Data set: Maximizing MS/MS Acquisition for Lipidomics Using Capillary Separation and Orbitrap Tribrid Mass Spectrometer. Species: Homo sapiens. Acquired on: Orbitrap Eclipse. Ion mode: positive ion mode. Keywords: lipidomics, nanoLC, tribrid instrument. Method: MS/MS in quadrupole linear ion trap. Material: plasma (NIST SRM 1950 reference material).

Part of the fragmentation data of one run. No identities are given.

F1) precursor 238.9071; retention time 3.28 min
m/z	Abund
44.913	37
57.025	16
59.022	12
73.009	32
89.058	26
90.960	56
105.048	36
123.054	20
133.110	10
221.052	100

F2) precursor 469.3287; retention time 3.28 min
m/z	Abund
113.881	75
210.254	100
228.219	44
305.046	45
329.246	50
331.823	60
336.063	77
354.359	47
389.220	45
454.782	52

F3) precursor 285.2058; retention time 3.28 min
m/z	Abund
56.978	42
88.100	67
99.008	98
124.973	28
142.022	56
143.009	44
144.035	60
159.890	100
215.979	59
268.930	65

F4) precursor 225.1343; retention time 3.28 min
m/z	Abund
54.944	100
57.063	5
68.952	4
79.014	14
81.009	40
95.099	5
97.072	4
105.071	39
147.102	6
165.030	3

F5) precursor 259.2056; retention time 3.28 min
m/z	Abund
54.948	33
57.001	32
95.066	35
101.085	35
111.100	46
129.015	42
156.902	30
158.903	65
199.083	30
214.965	100

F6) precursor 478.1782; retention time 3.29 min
m/z	Abund
149.021	69
221.129	67
223.024	64
225.078	99
227.054	99
239.006	98
241.012	100
296.978	73
301.019	91
371.153	100

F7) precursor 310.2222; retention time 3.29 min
m/z	Abund
56.959	17
58.951	69
59.897	19
87.040	8
97.051	11
101.005	100
123.012	9
124.047	7
163.900	8
265.061	10

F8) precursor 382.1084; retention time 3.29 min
m/z	Abund
59.065	57
69.085	36
91.043	48
100.931	39
163.979	32
173.109	36
240.801	98
241.128	100
258.910	45
364.370	47

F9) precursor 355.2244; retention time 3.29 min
m/z	Abund
57.022	4
72.965	62
83.034	3
91.009	57
184.894	2
199.099	3
218.756	2
253.221	2
268.884	16
285.002	100

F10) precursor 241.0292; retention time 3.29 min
m/z	Abund
54.931	63
56.969	100
81.088	52
83.088	69
95.063	68
104.978	56
109.123	44
185.076	49
197.030	54
223.060	76

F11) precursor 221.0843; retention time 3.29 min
m/z	Abund
58.923	3
72.979	14
74.959	4
93.100	7
121.063	3
123.096	4
149.025	100
163.098	3
177.075	7
209.104	6

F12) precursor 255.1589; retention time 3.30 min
m/z	Abund
56.958	100
69.103	86
70.976	46
82.997	52
95.046	45
98.959	58
114.147	45
121.053	44
149.049	48
237.056	55

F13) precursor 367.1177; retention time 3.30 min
m/z	Abund
57.074	23
59.081	42
68.984	11
85.062	16
102.884	7
225.961	64
244.110	100
261.917	7
321.216	9
349.039	16

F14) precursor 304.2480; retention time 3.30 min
m/z	Abund
81.076	4
82.979	10
99.044	19
111.074	100
113.060	16
199.119	7
214.990	7
218.925	3
286.069	4
287.269	4

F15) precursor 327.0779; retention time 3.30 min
m/z	Abund
56.964	7
72.968	7
91.106	11
99.046	35
110.996	7
221.029	57
225.019	33
226.960	8
233.748	6
239.092	100

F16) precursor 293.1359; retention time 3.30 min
m/z	Abund
57.027	10
58.967	11
95.086	5
101.074	100
111.086	5
122.965	6
149.052	10
181.097	4
190.960	4
275.003	7

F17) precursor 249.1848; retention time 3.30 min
m/z	Abund
56.906	34
59.041	25
81.998	19
99.020	23
105.123	22
119.037	20
161.051	21
162.145	18
221.916	30
232.093	100

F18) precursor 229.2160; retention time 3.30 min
m/z	Abund
54.941	8
56.971	4
68.931	17
83.056	5
88.085	6
100.097	100
108.039	41
114.087	10
115.007	9
151.070	5

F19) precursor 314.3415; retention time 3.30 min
m/z	Abund
54.950	72
56.950	6
81.079	44
91.039	100
92.076	56
99.090	10
148.958	46
149.960	39
153.067	5
225.101	97

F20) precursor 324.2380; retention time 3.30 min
m/z	Abund
56.905	14
58.936	48
86.990	19
101.069	38
115.031	33
145.029	14
164.059	21
173.067	14
282.101	15
324.239	100

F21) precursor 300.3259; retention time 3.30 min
m/z	Abund
57.044	100
71.045	38
81.076	55
83.075	35
84.918	25
85.984	33
120.965	30
133.107	34
264.977	26
282.166	61

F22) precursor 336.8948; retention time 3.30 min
m/z	Abund
57.896	76
81.043	62
121.136	50
136.825	57
200.803	55
217.154	100
279.085	88
293.169	53
318.965	69
319.332	58

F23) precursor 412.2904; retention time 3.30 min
m/z	Abund
57.082	14
58.953	29
87.027	27
97.083	13
100.092	100
212.105	16
268.055	23
282.340	13
370.227	12
403.821	16

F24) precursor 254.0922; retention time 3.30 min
m/z	Abund
56.939	59
69.041	65
95.074	100
141.015	54
144.931	63
195.002	58
197.985	51
226.037	50
229.983	70
236.178	67

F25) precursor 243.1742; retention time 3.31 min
m/z	Abund
54.916	100
56.944	39
81.005	33
95.067	27
97.057	34
112.993	65
158.990	36
199.009	27
201.154	33
225.115	28

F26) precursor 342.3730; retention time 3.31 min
m/z	Abund
57.068	81
70.949	58
73.017	41
83.017	28
86.989	22
99.074	100
100.123	26
266.078	19
307.150	20
324.153	30

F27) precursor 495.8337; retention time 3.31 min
m/z	Abund
264.763	96
345.336	66
353.982	83
389.783	69
391.662	72
399.096	74
461.662	76
470.338	92
479.395	100
479.935	83

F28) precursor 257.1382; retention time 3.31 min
m/z	Abund
55.040	36
56.979	59
68.959	31
71.081	32
81.062	31
95.082	43
108.126	100
135.993	67
142.033	34
183.215	35

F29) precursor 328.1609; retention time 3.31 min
m/z	Abund
73.007	9
98.887	35
111.131	10
153.133	8
221.097	88
224.970	41
227.110	9
232.953	16
233.824	16
238.937	100

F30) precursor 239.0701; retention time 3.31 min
m/z	Abund
56.944	31
72.922	31
83.012	18
88.970	49
91.042	51
104.969	37
123.087	26
133.151	17
197.108	17
221.093	100

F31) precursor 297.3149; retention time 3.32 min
m/z	Abund
54.964	52
56.967	28
73.082	28
81.013	37
91.035	31
225.046	45
225.953	17
227.024	100
279.121	15
281.138	14

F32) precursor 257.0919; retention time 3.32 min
m/z	Abund
54.958	50
56.921	100
69.032	46
71.098	61
82.974	59
97.046	43
108.103	96
136.035	74
142.007	75
199.120	49

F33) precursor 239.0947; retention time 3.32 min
m/z	Abund
44.977	52
56.970	25
89.013	36
91.010	34
94.973	21
103.012	43
122.942	22
125.073	20
158.182	53
222.051	100

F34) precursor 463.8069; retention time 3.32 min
m/z	Abund
342.973	17
358.988	18
360.136	13
361.082	100
407.730	34
425.879	10
429.202	11
430.958	30
431.444	10
447.031	15

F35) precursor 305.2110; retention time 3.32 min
m/z	Abund
69.018	6
95.087	6
111.069	15
159.126	9
164.000	100
203.232	9
212.988	10
259.176	7
269.188	8
287.210	14

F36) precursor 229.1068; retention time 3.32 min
m/z	Abund
54.935	6
69.035	19
83.009	4
88.047	5
100.105	100
108.063	36
108.969	4
114.017	9
115.102	9
151.020	4

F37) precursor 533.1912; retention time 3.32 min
m/z	Abund
149.024	42
167.041	20
221.002	23
222.109	56
224.915	33
238.945	100
239.910	30
299.102	34
300.139	40
368.990	18

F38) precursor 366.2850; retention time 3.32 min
m/z	Abund
58.970	48
87.975	22
101.009	100
114.901	38
143.018	16
157.057	45
215.036	16
225.224	17
294.031	15
338.938	14

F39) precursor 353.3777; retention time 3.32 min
m/z	Abund
56.994	35
70.983	29
84.988	23
97.010	26
99.037	100
99.992	56
121.011	28
123.081	19
230.096	35
279.191	19

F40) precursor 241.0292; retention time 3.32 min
m/z	Abund
54.978	21
85.999	69
87.988	23
126.072	48
157.932	100
160.007	32
175.857	24
214.056	21
216.048	64
224.174	22

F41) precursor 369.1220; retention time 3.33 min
m/z	Abund
73.036	62
101.004	42
111.017	65
112.084	39
129.082	97
130.047	37
147.088	45
286.042	100
301.970	47
356.094	47

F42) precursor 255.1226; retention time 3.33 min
m/z	Abund
57.054	100
68.964	81
71.039	38
80.963	35
85.037	37
95.073	59
114.108	47
142.105	63
211.123	35
237.209	48

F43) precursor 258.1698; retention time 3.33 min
m/z	Abund
99.004	48
101.004	49
111.065	58
129.074	48
156.972	42
159.037	100
175.054	47
185.064	42
213.073	49
214.971	100

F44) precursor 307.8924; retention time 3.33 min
m/z	Abund
56.994	73
59.064	40
90.915	45
100.878	92
120.987	100
230.856	64
243.963	34
248.915	61
290.056	38
290.975	41

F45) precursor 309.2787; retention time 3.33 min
m/z	Abund
56.926	16
58.920	100
117.083	8
120.955	3
123.029	16
126.977	2
151.026	2
207.172	3
213.042	3
249.212	3

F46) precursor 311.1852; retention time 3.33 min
m/z	Abund
55.011	6
56.940	10
68.988	6
70.968	4
72.981	21
91.024	25
221.026	100
225.064	47
227.106	5
239.066	95

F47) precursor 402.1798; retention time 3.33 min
m/z	Abund
99.032	100
100.001	34
221.047	39
222.006	57
225.020	71
226.063	78
239.137	48
240.042	53
296.039	70
300.016	28

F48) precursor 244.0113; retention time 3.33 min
m/z	Abund
55.030	100
58.004	5
73.054	28
84.906	8
111.987	14
114.052	6
157.901	7
159.973	36
215.926	16
226.220	12

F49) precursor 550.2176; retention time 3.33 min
m/z	Abund
149.131	40
221.092	81
222.033	53
223.063	55
224.884	47
226.862	60
239.064	88
240.096	100
241.089	65
300.093	50

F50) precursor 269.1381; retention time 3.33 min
m/z	Abund
57.038	33
70.027	6
70.915	18
81.091	8
84.121	7
99.108	100
100.097	56
158.169	29
228.893	8
252.265	6

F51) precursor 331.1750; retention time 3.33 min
m/z	Abund
81.020	9
99.046	100
101.030	7
107.980	37
109.042	6
177.031	8
203.029	5
229.021	5
271.122	6
312.978	7

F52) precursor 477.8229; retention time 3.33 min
m/z	Abund
90.976	65
222.967	63
227.069	46
241.141	100
299.031	33
349.387	41
373.440	64
405.355	33
423.712	42
426.472	52

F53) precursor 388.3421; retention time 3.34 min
m/z	Abund
56.977	13
71.057	25
101.083	35
111.024	80
129.010	100
133.081	9
147.054	87
225.968	11
227.017	19
227.982	11

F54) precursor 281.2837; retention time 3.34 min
m/z	Abund
56.983	57
72.942	89
90.996	83
95.036	49
109.119	50
111.062	37
150.034	41
150.998	64
265.257	47
267.024	100

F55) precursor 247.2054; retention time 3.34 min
m/z	Abund
56.974	29
97.009	28
115.120	38
121.119	25
123.120	30
135.059	37
144.955	26
189.067	25
224.014	100
229.169	60

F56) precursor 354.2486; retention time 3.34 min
m/z	Abund
56.922	21
58.937	62
87.100	97
100.019	19
101.007	17
103.049	24
225.220	14
336.040	15
337.140	16
354.247	100

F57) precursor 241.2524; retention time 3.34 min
m/z	Abund
55.066	89
56.927	96
68.951	64
83.066	81
105.037	85
109.063	48
111.092	46
196.894	57
213.040	84
223.135	100

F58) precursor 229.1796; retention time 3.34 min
m/z	Abund
54.922	11
69.042	25
83.091	8
88.095	8
100.085	100
108.031	67
114.055	14
115.076	11
142.099	7
151.020	7

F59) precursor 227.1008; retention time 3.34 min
m/z	Abund
55.014	100
56.999	3
68.985	4
72.989	18
83.012	53
107.047	3
109.068	4
121.138	4
123.039	6
209.104	10

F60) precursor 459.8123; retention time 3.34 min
m/z	Abund
148.962	64
150.095	58
167.037	68
168.018	60
222.073	72
224.935	100
225.940	65
238.969	91
240.115	70
299.906	67

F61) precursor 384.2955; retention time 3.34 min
m/z	Abund
71.096	77
88.021	71
117.114	100
155.044	51
216.992	49
260.845	52
328.072	61
349.149	93
365.937	62
367.750	51

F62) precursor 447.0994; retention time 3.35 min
m/z	Abund
57.002	13
71.032	24
72.997	10
85.084	17
91.098	11
98.991	12
149.028	100
167.082	16
359.091	12
361.008	36

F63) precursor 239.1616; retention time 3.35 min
m/z	Abund
69.019	17
72.996	29
89.002	26
91.003	46
105.035	19
123.074	19
158.141	22
184.078	22
194.144	16
222.067	100

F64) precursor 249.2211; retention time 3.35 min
m/z	Abund
56.923	34
58.969	22
80.965	12
95.037	26
118.128	44
133.032	16
137.061	16
160.048	16
161.039	100
193.125	57

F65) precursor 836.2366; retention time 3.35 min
m/z	Abund
73.034	77
221.080	52
226.063	44
241.037	44
299.076	47
300.761	45
355.157	100
357.020	92
359.085	56
360.726	71

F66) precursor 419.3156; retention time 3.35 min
m/z	Abund
56.947	20
71.017	22
72.096	18
149.002	24
150.053	17
171.163	91
172.058	100
226.832	16
363.127	14
403.117	25

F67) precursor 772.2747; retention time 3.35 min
m/z	Abund
221.043	62
222.900	57
224.984	50
226.993	62
239.035	100
239.857	40
294.911	34
296.041	35
487.130	43
697.377	40

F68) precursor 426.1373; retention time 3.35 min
m/z	Abund
56.954	9
71.001	13
81.051	3
97.047	3
121.116	11
139.072	29
149.046	3
167.047	2
185.123	29
203.078	100

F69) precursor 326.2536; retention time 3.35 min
m/z	Abund
56.981	40
58.966	100
71.009	36
88.050	20
95.024	21
117.084	29
121.088	16
165.152	14
182.924	34
308.171	14

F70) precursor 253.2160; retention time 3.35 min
m/z	Abund
56.977	63
97.071	33
99.094	99
109.150	36
123.061	54
137.137	22
141.050	78
179.021	34
197.063	100
228.964	57

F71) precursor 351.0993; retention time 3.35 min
m/z	Abund
54.980	13
97.067	10
101.107	100
123.122	13
128.144	10
133.042	10
143.133	12
201.987	20
236.863	11
333.062	22

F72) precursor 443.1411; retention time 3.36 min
m/z	Abund
56.955	7
71.015	10
121.058	4
139.106	13
167.021	3
185.086	26
203.107	100
239.020	3
240.079	4
315.184	3

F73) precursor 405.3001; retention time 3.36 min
m/z	Abund
56.962	48
71.004	58
99.030	42
148.952	73
222.034	50
224.231	41
226.936	57
228.090	55
297.161	60
298.087	100

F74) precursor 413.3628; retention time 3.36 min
m/z	Abund
56.935	44
85.010	80
101.054	42
110.979	75
129.019	99
136.925	39
188.956	100
212.942	92
255.025	38
301.027	51

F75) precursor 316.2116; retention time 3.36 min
m/z	Abund
54.957	60
57.073	100
71.088	72
91.028	84
91.940	69
122.166	75
150.977	66
216.244	88
227.145	78
281.159	68

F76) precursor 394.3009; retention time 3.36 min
m/z	Abund
84.977	79
156.940	80
161.869	60
175.024	63
201.783	100
211.185	53
252.996	85
265.969	62
335.913	74
348.104	53

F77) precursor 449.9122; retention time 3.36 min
m/z	Abund
73.028	20
99.012	100
135.133	24
210.857	43
227.079	13
320.970	49
322.816	18
355.097	15
364.937	16
414.793	14

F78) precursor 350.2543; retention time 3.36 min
m/z	Abund
54.922	28
98.981	75
117.004	42
133.081	56
143.134	33
147.058	61
148.106	40
171.046	100
229.037	26
229.886	56

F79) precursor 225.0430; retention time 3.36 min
m/z	Abund
54.918	100
57.008	3
72.968	20
83.055	52
95.062	5
107.099	3
109.042	4
121.080	5
123.065	6
209.089	10

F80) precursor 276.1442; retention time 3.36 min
m/z	Abund
57.045	35
70.952	17
86.863	11
99.042	100
187.208	12
188.830	12
204.071	54
221.798	13
230.025	12
240.925	10

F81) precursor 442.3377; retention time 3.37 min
m/z	Abund
58.964	27
99.100	100
99.948	22
241.947	7
301.150	12
318.970	7
353.195	19
374.144	7
389.295	7
424.333	6

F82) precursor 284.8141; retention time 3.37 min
m/z	Abund
54.929	25
88.006	48
99.047	97
142.062	66
143.007	46
144.090	76
159.918	100
216.031	61
243.958	37
269.070	62

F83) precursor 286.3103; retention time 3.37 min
m/z	Abund
56.996	94
100.071	34
143.115	48
144.046	48
144.957	99
160.968	46
162.971	70
218.943	100
244.938	45
263.017	45

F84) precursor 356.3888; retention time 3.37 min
m/z	Abund
56.995	58
72.899	99
85.056	43
91.020	100
92.032	32
95.113	33
227.086	30
269.911	44
285.218	43
285.939	95

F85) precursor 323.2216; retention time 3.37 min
m/z	Abund
58.989	38
98.942	100
120.971	56
122.916	35
128.090	47
131.144	78
212.784	50
213.141	29
294.943	41
305.149	71

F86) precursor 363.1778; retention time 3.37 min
m/z	Abund
56.971	27
90.930	3
99.088	11
148.991	100
201.200	1
248.969	1
251.018	4
269.169	7
304.862	2
345.089	3

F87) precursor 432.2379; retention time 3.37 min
m/z	Abund
89.078	10
90.942	9
98.960	8
119.088	100
135.033	40
242.217	5
263.918	5
291.144	5
413.844	9
414.270	13

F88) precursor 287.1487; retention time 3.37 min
m/z	Abund
55.004	17
69.041	41
73.012	23
80.978	18
98.969	100
111.069	35
161.016	14
161.997	14
163.037	13
269.063	30

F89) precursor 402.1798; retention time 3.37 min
m/z	Abund
71.039	76
149.003	96
225.853	100
227.154	46
228.136	47
239.906	55
240.864	40
297.107	41
298.166	45
300.195	41

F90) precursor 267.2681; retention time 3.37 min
m/z	Abund
56.942	70
71.073	48
80.976	38
85.032	51
95.113	42
98.905	61
109.150	58
125.130	33
243.970	38
249.087	100

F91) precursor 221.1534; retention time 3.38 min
m/z	Abund
72.965	16
75.049	6
91.082	15
93.008	10
94.910	4
109.074	4
149.014	100
177.083	9
205.003	5
208.940	6

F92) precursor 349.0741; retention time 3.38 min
m/z	Abund
54.922	7
56.941	14
58.981	11
72.880	6
123.148	5
147.122	100
148.985	16
228.847	15
248.955	6
332.106	6

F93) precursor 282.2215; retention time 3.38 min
m/z	Abund
56.942	29
72.985	38
115.095	21
122.935	29
139.045	21
164.825	17
240.224	19
241.000	17
265.967	29
268.003	100

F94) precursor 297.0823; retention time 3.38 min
m/z	Abund
57.011	38
80.954	26
86.998	26
91.043	33
92.049	31
99.071	34
226.008	68
227.041	73
227.996	100
280.025	26

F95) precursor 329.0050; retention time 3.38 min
m/z	Abund
57.016	12
91.002	100
98.940	72
148.995	49
155.014	9
223.132	20
240.933	24
248.970	9
251.991	9
295.300	11

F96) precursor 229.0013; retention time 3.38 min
m/z	Abund
69.083	43
100.084	53
108.079	85
109.035	100
148.057	44
153.019	45
155.948	51
184.036	44
202.124	60
212.016	77

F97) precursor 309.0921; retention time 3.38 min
m/z	Abund
56.929	15
58.941	100
81.063	4
91.007	4
117.051	7
121.033	5
123.068	24
213.054	4
221.235	4
291.218	5

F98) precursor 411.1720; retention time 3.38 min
m/z	Abund
81.095	24
155.089	23
160.841	30
179.203	31
182.193	39
197.097	25
231.074	28
327.071	100
347.666	23
369.225	34

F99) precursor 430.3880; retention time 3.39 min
m/z	Abund
73.032	37
73.937	28
98.994	40
139.152	27
167.124	44
203.101	28
204.132	45
204.914	38
359.259	56
359.884	100

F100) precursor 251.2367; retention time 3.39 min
m/z	Abund
56.919	10
58.996	100
95.023	8
99.012	19
117.107	4
120.047	8
134.995	4
149.066	29
152.958	5
233.084	11
